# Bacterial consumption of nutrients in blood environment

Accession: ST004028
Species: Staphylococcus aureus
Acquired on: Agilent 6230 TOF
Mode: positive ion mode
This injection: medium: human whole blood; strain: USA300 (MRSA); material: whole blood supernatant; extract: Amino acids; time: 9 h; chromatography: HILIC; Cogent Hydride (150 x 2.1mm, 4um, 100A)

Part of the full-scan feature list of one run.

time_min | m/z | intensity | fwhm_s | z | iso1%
5.23 | 723.543 | 2.6e5 | 13 | 1 | 44
5.23 | 120.082 | 1.9e5 | 13 | - | -
5.23 | 134.045 | 1.6e5 | 12 | 1 | 6
5.23 | 729.591 | 8.3e4 | 17 | 1 | 48
5.23 | 409.188 | 7.9e4 | 22 | 1 | 25
5.23 | 739.520 | 4.5e4 | 13 | 1 | 45
5.23 | 175.074 | 4.4e4 | 12 | - | -
5.25 | 274.277 | 9.8e4 | 43 | 1 | 20
5.28 | 689.213 | 9.2e4 | 12 | 1 | 29
5.28 | 353.125 | 7.7e4 | 22 | - | -
5.28 | 192.083 | 4.4e4 | 11 | - | -
5.30 | 182.083 | 5.8e5 | 12 | 1 | 11
5.30 | 223.110 | 1.5e5 | 12 | - | -
5.30 | 240.127 | 6.5e4 | 12 | 1 | 21
5.32 | 247.148 | 1.6e6 | 11 | 1 | 17
5.33 | 725.558 | 4.0e5 | 14 | 1 | 42
5.33 | 269.129 | 1.7e5 | 6 | 1 | 16
5.33 | 697.527 | 1.3e5 | 11 | 1 | 43
5.33 | 306.196 | 9.0e4 | 9 | 1 | 21
5.33 | 285.104 | 6.1e4 | 8 | 1 | 17
5.33 | 711.542 | 4.8e4 | 12 | 1 | 44
5.35 | 689.560 | 7.5e4 | 12 | - | -
5.35 | 741.532 | 6.2e4 | 13 | - | -
5.35 | 294.203 | 5.6e4 | 23 | - | -
5.37 | 150.060 | 1.4e6 | 9 | 1 | 8
5.37 | 675.545 | 2.2e5 | 11 | 1 | 41
5.37 | 191.087 | 1.8e5 | 9 | - | -
5.37 | 294.159 | 1.3e5 | 17 | 1 | 19
5.37 | 186.223 | 5.1e4 | 17 | - | -
5.37 | 87.094 | 4.8e4 | 34 | - | -
5.37 | 514.290 | 4.6e4 | 8 | - | -
5.38 | 132.102 | 6.4e6 | 8 | 1 | 8
5.38 | 173.130 | 2.1e6 | 7 | 1 | 10
5.38 | 190.146 | 9.5e5 | 8 | 1 | 12
5.38 | 703.577 | 7.4e5 | 14 | 1 | 43
5.38 | 86.096 | 6.1e5 | 8 | - | -
5.38 | 524.375 | 5.7e5 | 6 | 1 | 29
5.38 | 546.357 | 2.6e5 | 9 | 1 | 30
5.38 | 148.063 | 2.4e5 | 7 | - | -
5.38 | 544.342 | 1.7e5 | 8 | 1 | 31
5.38 | 566.325 | 5.6e4 | 10 | 1 | 37
5.38 | 562.328 | 4.4e4 | 9 | 1 | 33
5.38 | 133.032 | 4.3e4 | 8 | - | -
5.40 | 118.086 | 4.1e6 | 7 | - | -
5.40 | 176.130 | 5.4e5 | 7 | - | -
5.40 | 230.117 | 1.2e5 | 6 | - | -
5.40 | 522.359 | 1.1e5 | 6 | 1 | 33
5.40 | 138.091 | 6.7e4 | 9 | - | -
5.40 | 55.054 | 4.9e4 | 8 | - | -
5.42 | 159.114 | 1.1e6 | 7 | 1 | 9
5.42 | 72.081 | 5.5e5 | 7 | 1 | 5
5.42 | 104.070 | 4.8e5 | 7 | - | -
5.42 | 145.098 | 1.5e5 | 7 | - | -
5.42 | 162.110 | 9.8e4 | 5 | - | -
5.42 | 58.065 | 7.8e4 | 6 | - | -
5.42 | 158.095 | 5.0e4 | 6 | - | -
5.43 | 130.159 | 3.0e6 | 8 | 1 | 9
5.43 | 227.128 | 5.3e5 | 7 | 1 | 11
5.43 | 171.187 | 1.4e5 | 9 | 1 | 14
5.43 | 245.139 | 1.2e5 | 6 | - | -
5.43 | 90.055 | 9.6e4 | 7 | - | -
5.43 | 172.112 | 8.0e4 | 4 | - | -
5.43 | 155.093 | 5.7e4 | 6 | - | -
5.43 | 188.202 | 5.3e4 | 6 | - | -
5.43 | 277.109 | 4.5e4 | 7 | - | -
5.43 | 161.097 | 4.2e4 | 6 | - | -
5.45 | 60.056 | 5.8e5 | 7 | - | -
5.45 | 152.023 | 1.6e5 | 5 | 1 | 6
5.45 | 144.983 | 5.9e4 | 6 | - | -
5.47 | 136.049 | 1.1e6 | 6 | 1 | 6
5.47 | 249.110 | 1.0e6 | 4 | 1 | 12
5.47 | 114.066 | 9.3e5 | 8 | 1 | 6
5.47 | 177.077 | 4.8e5 | 6 | 1 | 8
5.47 | 243.217 | 1.6e5 | 6 | 1 | 17
5.47 | 362.170 | 9.3e4 | 4 | - | -
5.47 | 154.059 | 8.4e4 | 6 | - | -
5.47 | 289.052 | 6.8e4 | 5 | - | -
5.47 | 265.085 | 4.9e4 | 5 | - | -
5.47 | 267.123 | 4.1e4 | 4 | - | -
5.48 | 130.097 | 2.9e5 | 6 | - | -
5.48 | 243.159 | 2.7e5 | 5 | 1 | 14
5.48 | 165.140 | 1.0e5 | 5 | - | -
5.48 | 199.126 | 5.9e4 | 5 | - | -
5.48 | 214.135 | 4.6e4 | 5 | - | -
5.48 | 185.110 | 4.5e4 | 5 | 1 | 21
5.48 | 224.178 | 4.4e4 | 4 | - | -
5.50 | 187.158 | 1.4e6 | 5 | 1 | 11
5.50 | 151.126 | 1.0e5 | 5 | - | -
5.50 | 183.164 | 5.2e4 | 4 | - | -
5.52 | 74.097 | 1.1e7 | 8 | 1 | 5
5.52 | 115.123 | 6.5e5 | 8 | 1 | 9
5.52 | 132.138 | 2.9e5 | 6 | 1 | 10
5.52 | 150.129 | 2.4e5 | 5 | - | -
5.52 | 218.081 | 6.0e4 | 6 | - | -
5.55 | 102.128 | 2.3e5 | 34 | 1 | 8
5.58 | 122.092 | 8.1e5 | 6 | 1 | 8
5.65 | 498.905 | 6.8e4 | 98 | - | -
5.65 | 60.078 | 4.0e4 | 10 | - | -
5.67 | 614.343 | 7.1e4 | 14 | 1 | 30
5.68 | 546.356 | 2.4e5 | 14 | 1 | 29
5.68 | 566.892 | 5.9e4 | 95 | - | -
5.68 | 566.325 | 5.0e4 | 14 | 1 | 35
5.73 | 770.852 | 4.5e4 | 92 | - | -
5.77 | 544.340 | 1.4e5 | 14 | 1 | 28
5.77 | 294.943 | 9.9e4 | 109 | - | -
5.77 | 838.838 | 4.6e4 | 92 | - | -
5.80 | 226.954 | 2.3e5 | 105 | - | -
5.87 | 542.325 | 1.9e5 | 14 | 1 | 28
5.88 | 610.312 | 5.3e4 | 15 | 1 | 34
5.88 | 634.878 | 5.0e4 | 95 | - | -
5.90 | 362.930 | 1.0e5 | 100 | - | -
5.92 | 496.343 | 6.8e4 | 15 | 1 | 28
5.93 | 518.326 | 7.4e5 | 15 | 1 | 27
5.93 | 586.312 | 2.0e5 | 15 | 1 | 28
5.93 | 199.993 | 7.6e4 | 138 | - | -
5.95 | 654.299 | 7.7e4 | 14 | 1 | 27
6.05 | 546.356 | 2.4e5 | 13 | 1 | 31
6.05 | 566.325 | 5.6e4 | 12 | 1 | 32
6.07 | 614.343 | 6.7e4 | 13 | 1 | 31
6.15 | 544.340 | 1.5e5 | 13 | 1 | 30
6.17 | 612.327 | 4.1e4 | 13 | 1 | 33
6.27 | 542.325 | 2.2e5 | 12 | 1 | 29
6.27 | 610.312 | 6.4e4 | 12 | 1 | 31
6.32 | 104.107 | 5.2e6 | 56 | 1 | 8
6.33 | 654.299 | 8.2e4 | 14 | 1 | 31
6.33 | 60.074 | 5.0e4 | 14 | - | -
6.35 | 518.326 | 8.5e5 | 13 | 1 | 27
6.35 | 586.312 | 2.3e5 | 13 | 1 | 29
6.35 | 722.285 | 4.2e4 | 13 | 1 | 34
6.37 | 496.343 | 7.2e4 | 13 | 1 | 28
6.63 | 158.966 | 1.4e5 | 154 | - | -
6.65 | 701.496 | 6.6e5 | 16 | 1 | 42
6.65 | 430.918 | 8.2e4 | 99 | - | -
6.65 | 769.482 | 7.1e4 | 17 | - | -
6.70 | 90.977 | 3.8e5 | 195 | - | -
6.70 | 132.004 | 2.7e5 | 196 | - | -
6.70 | 173.032 | 1.9e5 | 192 | - | -
6.70 | 149.020 | 1.2e5 | 195 | 1 | 7
6.70 | 702.865 | 5.2e4 | 97 | - | -
6.70 | 132.075 | 4.8e4 | 29 | - | -
6.80 | 173.076 | 8.4e4 | 126 | 1 | 8
6.90 | 190.048 | 1.8e5 | 195 | - | -
7.07 | 701.496 | 7.7e5 | 13 | 1 | 40
7.07 | 769.482 | 8.0e4 | 15 | 1 | 44
7.08 | 717.469 | 7.4e4 | 13 | 1 | 42
7.25 | 60.068 | 4.2e4 | 50 | - | -
7.80 | 242.930 | 6.6e4 | 122 | - | -
7.85 | 174.941 | 5.8e4 | 124 | - | -
7.87 | 162.112 | 6.0e4 | 81 | - | -
7.88 | 60.079 | 4.2e4 | 51 | - | -
7.95 | 162.115 | 5.3e4 | 24 | - | -
8.15 | 156.047 | 4.5e4 | 20 | - | -
8.33 | 141.117 | 9.6e4 | 121 | 1 | 11
8.33 | 164.997 | 5.2e4 | 180 | - | -
8.37 | 82.035 | 5.6e4 | 235 | - | -
8.47 | 553.373 | 7.3e4 | 93 | - | -
8.58 | 106.953 | 1.5e5 | 171 | - | -
8.58 | 147.981 | 1.1e5 | 175 | - | -
8.85 | 176.015 | 6.7e4 | 12 | 1 | 9
8.87 | 156.047 | 7.9e4 | 15 | - | -
8.87 | 391.216 | 4.1e4 | 14 | 1 | 25
8.88 | 118.095 | 4.7e4 | 35 | - | -
8.90 | 371.251 | 9.2e4 | 16 | 1 | 21
8.97 | 483.320 | 1.9e5 | 13 | 2 | 55
8.97 | 475.333 | 6.6e4 | 14 | 2 | 52
8.97 | 927.661 | 5.1e4 | 14 | 1 | 56
8.98 | 484.307 | 5.1e4 | 18 | - | -
9.03 | 130.162 | 1.5e6 | 303 | - | -
9.07 | 254.170 | 8.9e5 | 97 | 1 | 15
9.18 | 229.161 | 6.1e4 | 50 | - | -
9.25 | 399.128 | 1.3e5 | 207 | - | -
9.28 | 190.920 | 5.4e4 | 67 | - | -
9.31 | 130.155 | 1.4e6 | 37 | - | -
9.31 | 122.920 | 2.5e5 | 37 | - | -
9.31 | 483.313 | 1.0e5 | 12 | 2 | 58
9.31 | 190.909 | 5.4e4 | 37 | - | -
9.31 | 525.295 | 4.1e4 | 12 | 2 | 49
9.33 | 491.310 | 2.8e5 | 14 | 2 | 58
9.33 | 943.634 | 9.3e4 | 14 | 1 | 56
9.33 | 533.292 | 4.8e4 | 14 | 2 | 57
9.35 | 491.300 | 2.9e5 | 12 | 2 | 56
9.35 | 533.283 | 5.0e4 | 9 | 2 | 55
9.36 | 122.931 | 2.5e5 | 48 | - | -
9.38 | 131.158 | 1.4e5 | 37 | - | -
9.38 | 171.182 | 4.4e4 | 37 | - | -
9.43 | 162.120 | 1.1e5 | 20 | - | -
9.43 | 98.012 | 8.1e4 | 124 | - | -
9.45 | 80.996 | 9.6e4 | 132 | - | -
9.45 | 140.035 | 5.0e4 | 153 | - | -
9.46 | 79.986 | 3.4e6 | 37 | 1 | 3
9.46 | 399.120 | 1.3e5 | 37 | - | -
9.46 | 162.108 | 1.1e5 | 23 | - | -
9.46 | 200.066 | 5.3e4 | 22 | - | -
9.46 | 415.278 | 4.4e4 | 37 | - | -
9.46 | 164.989 | 4.2e4 | 37 | - | -
9.48 | 97.009 | 2.2e6 | 165 | - | -
9.48 | 200.078 | 5.3e4 | 20 | - | -
9.48 | 415.289 | 4.3e4 | 51 | - | -
9.50 | 79.993 | 3.3e6 | 163 | - | -
9.51 | 97.001 | 2.2e6 | 37 | - | -
9.55 | 155.053 | 1.9e5 | 159 | - | -
9.56 | 141.110 | 7.3e4 | 37 | - | -
9.56 | 353.222 | 4.5e4 | 37 | - | -
9.58 | 139.031 | 4.1e4 | 37 | - | -
9.60 | 121.020 | 4.4e5 | 155 | - | -
9.60 | 81.992 | 2.6e5 | 129 | - | -
9.61 | 99.007 | 1.7e5 | 129 | - | -
9.61 | 273.086 | 1.7e5 | 32 | 1 | 14
9.61 | 235.130 | 6.4e4 | 34 | 1 | 16
9.63 | 121.045 | 6.6e5 | 37 | - | -
9.63 | 138.028 | 6.5e5 | 37 | - | -
9.63 | 98.999 | 1.7e5 | 37 | - | -
9.63 | 273.074 | 1.7e5 | 30 | - | -
9.63 | 162.074 | 5.2e4 | 10 | - | -
9.65 | 74.093 | 5.0e6 | 37 | 1 | 5
9.65 | 235.118 | 6.6e4 | 30 | - | -
9.66 | 138.037 | 6.3e5 | 157 | - | -
9.66 | 189.058 | 5.8e4 | 151 | - | -
9.68 | 155.044 | 2.0e5 | 37 | - | -
9.68 | 98.004 | 8.5e4 | 37 | - | -
9.68 | 189.050 | 5.7e4 | 37 | - | -
9.68 | 160.130 | 4.9e4 | 34 | - | -
9.71 | 160.141 | 4.9e4 | 41 | 1 | 12
9.73 | 254.160 | 7.9e5 | 37 | - | -
9.73 | 121.011 | 4.6e5 | 37 | - | -
9.73 | 81.984 | 2.7e5 | 37 | - | -
9.73 | 553.368 | 5.0e4 | 37 | - | -
9.75 | 139.042 | 4.2e4 | 55 | - | -
9.78 | 132.135 | 7.6e4 | 37 | - | -
9.78 | 140.027 | 5.2e4 | 37 | - | -
9.83 | 115.118 | 1.4e5 | 37 | - | -
9.83 | 106.041 | 1.2e5 | 37 | - | -
9.83 | 82.026 | 4.3e4 | 37 | - | -
9.98 | 229.162 | 6.7e4 | 20 | - | -
10.03 | 241.038 | 1.5e5 | 15 | 1 | 9
10.43 | 241.037 | 2.8e5 | 12 | 1 | 9
10.48 | 106.082 | 4.3e4 | 36 | - | -
10.51 | 121.056 | 5.4e5 | 12 | - | -
10.56 | 121.021 | 2.8e5 | 12 | - | -
10.56 | 102.132 | 1.6e5 | 12 | - | -
10.56 | 155.055 | 1.1e5 | 12 | - | -
10.56 | 171.193 | 5.0e4 | 12 | - | -
10.56 | 98.013 | 4.2e4 | 12 | - | -
10.61 | 99.009 | 8.9e4 | 12 | - | -
10.61 | 140.082 | 6.1e4 | 12 | - | -
10.61 | 77.084 | 5.1e4 | 12 | - | -
10.61 | 162.085 | 4.8e4 | 12 | - | -
10.61 | 80.997 | 4.7e4 | 12 | - | -
10.70 | 273.081 | 1.3e5 | 17 | 1 | 14
10.70 | 235.125 | 9.7e4 | 18 | 1 | 16
10.70 | 257.107 | 9.7e4 | 16 | 1 | 15
10.76 | 74.099 | 5.7e6 | 199 | - | -
10.78 | 130.166 | 1.5e6 | 15 | 1 | 10
10.78 | 98.014 | 4.5e4 | 15 | - | -
10.81 | 115.125 | 1.9e5 | 196 | - | -
10.81 | 255.054 | 4.7e4 | 6 | 1 | 12
10.83 | 79.995 | 1.9e6 | 15 | - | -
10.83 | 138.039 | 4.2e5 | 15 | - | -
10.83 | 121.021 | 3.0e5 | 15 | - | -
10.83 | 81.993 | 1.5e5 | 15 | - | -
10.83 | 155.056 | 1.3e5 | 15 | 1 | 13
10.83 | 99.009 | 9.6e4 | 15 | 1 | 4
10.83 | 226.165 | 5.7e4 | 15 | - | -
10.83 | 147.984 | 5.2e4 | 15 | - | -
10.83 | 255.057 | 4.8e4 | 10 | 1 | 12
10.85 | 226.161 | 5.9e4 | 12 | 1 | 16
10.85 | 189.057 | 4.4e4 | 21 | - | -
10.88 | 97.011 | 1.3e6 | 15 | - | -
10.88 | 101.078 | 2.7e5 | 15 | - | -
10.88 | 60.058 | 2.7e5 | 15 | - | -
10.88 | 149.135 | 1.2e5 | 15 | - | -
10.88 | 132.009 | 7.4e4 | 15 | - | -
10.88 | 87.097 | 6.0e4 | 15 | - | -
10.88 | 80.998 | 5.1e4 | 15 | - | -
10.88 | 83.065 | 4.4e4 | 15 | - | -
10.88 | 90.097 | 4.3e4 | 15 | - | -
10.93 | 121.056 | 5.4e5 | 15 | - | -
10.93 | 65.024 | 7.0e4 | 15 | - | -
10.93 | 82.039 | 6.9e4 | 15 | - | -
10.93 | 134.124 | 6.8e4 | 15 | - | -
10.93 | 162.085 | 5.0e4 | 15 | - | -
10.93 | 353.232 | 4.0e4 | 15 | - | -
11.05 | 102.128 | 1.8e5 | 151 | - | -
11.13 | 58.067 | 4.9e4 | 19 | - | -
11.15 | 104.109 | 2.0e7 | 19 | 1 | 8
11.15 | 60.080 | 2.1e5 | 74 | 1 | 5
11.15 | 207.210 | 8.5e4 | 9 | 1 | 14
11.15 | 243.188 | 5.7e4 | 10 | 1 | 17
11.25 | 152.119 | 4.8e4 | 19 | - | -
11.31 | 132.007 | 9.1e4 | 18 | - | -
11.33 | 296.073 | 6.7e4 | 5 | 1 | 13
11.35 | 230.190 | 2.9e5 | 9 | 1 | 13
11.36 | 149.133 | 1.8e5 | 18 | - | -
11.36 | 190.052 | 7.0e4 | 15 | - | -
11.38 | 132.142 | 1.0e5 | 197 | - | -
11.40 | 75.102 | 2.9e5 | 199 | - | -
11.40 | 94.066 | 1.1e5 | 20 | 1 | 14
11.40 | 213.129 | 4.7e4 | 10 | 1 | 14
11.41 | 141.118 | 1.8e5 | 15 | - | -
11.41 | 155.054 | 1.1e5 | 18 | - | -
11.41 | 132.143 | 1.0e5 | 15 | - | -
11.41 | 94.069 | 1.0e5 | 15 | - | -
11.41 | 87.093 | 6.4e4 | 144 | - | -
11.41 | 162.083 | 5.0e4 | 15 | - | -
11.41 | 171.191 | 4.9e4 | 18 | - | -
11.43 | 199.114 | 6.8e4 | 7 | - | -
11.43 | 83.061 | 5.7e4 | 109 | - | -
11.45 | 141.115 | 1.7e5 | 38 | - | -
11.46 | 173.035 | 6.3e4 | 15 | 1 | 8
11.48 | 247.164 | 4.9e4 | 4 | 1 | 14
11.48 | 149.021 | 4.5e4 | 96 | - | -
11.50 | 131.116 | 8.4e4 | 56 | - | -
11.50 | 190.049 | 7.1e4 | 93 | 1 | 13
11.50 | 178.126 | 4.3e4 | 61 | - | -
11.51 | 90.978 | 1.3e5 | 89 | - | -
11.53 | 131.165 | 1.7e5 | 262 | - | -
11.55 | 132.005 | 9.2e4 | 90 | - | -
11.56 | 230.190 | 3.6e5 | 7 | 1 | 13
11.58 | 171.190 | 5.2e4 | 241 | - | -
11.66 | 173.033 | 6.2e4 | 99 | - | -
11.68 | 229.156 | 1.2e5 | 28 | - | -
11.70 | 147.099 | 5.0e4 | 68 | - | -
11.73 | 156.079 | 6.0e5 | 7 | 1 | 9
11.73 | 178.062 | 5.3e4 | 6 | - | -
11.75 | 134.119 | 9.8e4 | 105 | - | -
11.78 | 101.075 | 3.4e5 | 220 | - | -
11.81 | 194.121 | 5.3e4 | 58 | 1 | 19
11.86 | 133.099 | 1.2e6 | 7 | - | -
11.86 | 116.072 | 1.5e5 | 7 | - | -
11.86 | 134.113 | 1.2e5 | 4 | - | -
11.86 | 70.066 | 6.9e4 | 7 | - | -
11.88 | 309.170 | 6.4e4 | 18 | - | -
11.88 | 191.080 | 6.1e4 | 14 | - | -
11.90 | 94.065 | 1.5e5 | 12 | - | -
11.93 | 175.121 | 4.0e5 | 8 | 1 | 8
12.00 | 147.115 | 7.0e6 | 13 | 1 | 8
12.00 | 149.130 | 2.4e5 | 57 | 1 | 14
12.00 | 527.256 | 9.2e4 | 12 | 1 | 24
12.00 | 169.095 | 8.9e4 | 15 | - | -
12.00 | 315.204 | 6.9e4 | 6 | 1 | 19
12.00 | 129.103 | 6.9e4 | 53 | - | -
12.00 | 359.170 | 6.7e4 | 13 | - | -
12.00 | 695.341 | 4.3e4 | 11 | - | -
12.00 | 337.186 | 4.2e4 | 13 | 1 | 29
12.01 | 84.081 | 4.2e5 | 17 | 1 | 7
12.01 | 130.088 | 3.6e5 | 13 | - | -
12.01 | 61.030 | 4.4e4 | 31 | - | -
12.03 | 170.095 | 2.9e5 | 7 | 1 | 9
12.03 | 121.118 | 6.4e4 | 56 | - | -
12.03 | 192.078 | 4.5e4 | 7 | - | -
12.05 | 189.137 | 3.3e5 | 13 | 1 | 10
12.05 | 161.131 | 1.1e5 | 6 | - | -
12.06 | 383.153 | 6.3e4 | 159 | - | -
12.06 | 143.120 | 5.2e4 | 59 | - | -
12.08 | 203.153 | 2.8e5 | 4 | 1 | 11
12.10 | 181.106 | 4.3e4 | 93 | - | -
12.13 | 173.079 | 6.9e4 | 78 | 1 | 11
12.15 | 110.021 | 1.2e5 | 12 | - | -
12.15 | 120.109 | 5.2e4 | 57 | - | -
12.16 | 89.508 | 6.8e4 | 11 | - | -
12.21 | 128.574 | 5.2e4 | 8 | - | -
12.21 | 94.547 | 4.2e4 | 35 | - | -
12.23 | 185.068 | 3.1e5 | 37 | - | -
12.23 | 243.105 | 1.9e5 | 38 | - | -
12.23 | 226.094 | 1.5e5 | 37 | - | -
12.23 | 168.053 | 1.2e5 | 35 | - | -
12.23 | 127.029 | 1.0e5 | 36 | - | -
12.23 | 245.120 | 8.1e4 | 16 | - | -
12.23 | 231.108 | 8.0e4 | 38 | - | -
12.23 | 187.074 | 5.8e4 | 38 | - | -
12.25 | 315.028 | 7.0e4 | 30 | - | -
12.25 | 214.095 | 6.5e4 | 36 | - | -
12.25 | 184.550 | 5.9e4 | 29 | - | -
12.25 | 135.015 | 4.5e4 | 30 | - | -
12.26 | 176.042 | 4.6e4 | 31 | - | -
12.35 | 193.059 | 4.1e4 | 32 | - | -
12.36 | 122.548 | 9.0e4 | 54 | - | -
12.41 | 225.058 | 3.9e5 | 36 | - | -
12.41 | 184.031 | 3.5e5 | 35 | - | -
12.41 | 84.960 | 1.7e5 | 35 | - | -
12.41 | 230.074 | 1.3e5 | 36 | - | -
12.41 | 331.006 | 1.0e5 | 31 | - | -
12.41 | 125.987 | 7.3e4 | 35 | - | -
12.41 | 275.085 | 5.5e4 | 52 | - | -
12.43 | 242.074 | 8.8e5 | 36 | - | -
12.43 | 167.015 | 6.9e4 | 35 | - | -
12.43 | 71.952 | 6.1e4 | 51 | - | -
12.45 | 259.090 | 1.0e6 | 37 | 1 | 13
12.45 | 201.047 | 9.6e5 | 36 | 1 | 10
12.45 | 143.003 | 6.5e5 | 35 | 1 | 6
12.45 | 213.056 | 9.2e4 | 31 | - | -
12.45 | 192.540 | 7.9e4 | 30 | - | -
12.45 | 313.991 | 5.8e4 | 31 | - | -
12.45 | 172.028 | 5.5e4 | 30 | - | -
12.45 | 272.965 | 4.9e4 | 29 | - | -
12.45 | 221.561 | 4.9e4 | 30 | - | -
12.45 | 203.059 | 4.1e4 | 36 | - | -
12.46 | 208.044 | 8.4e4 | 31 | - | -
12.48 | 244.094 | 1.2e5 | 32 | - | -
12.48 | 61.008 | 5.7e4 | 55 | - | -
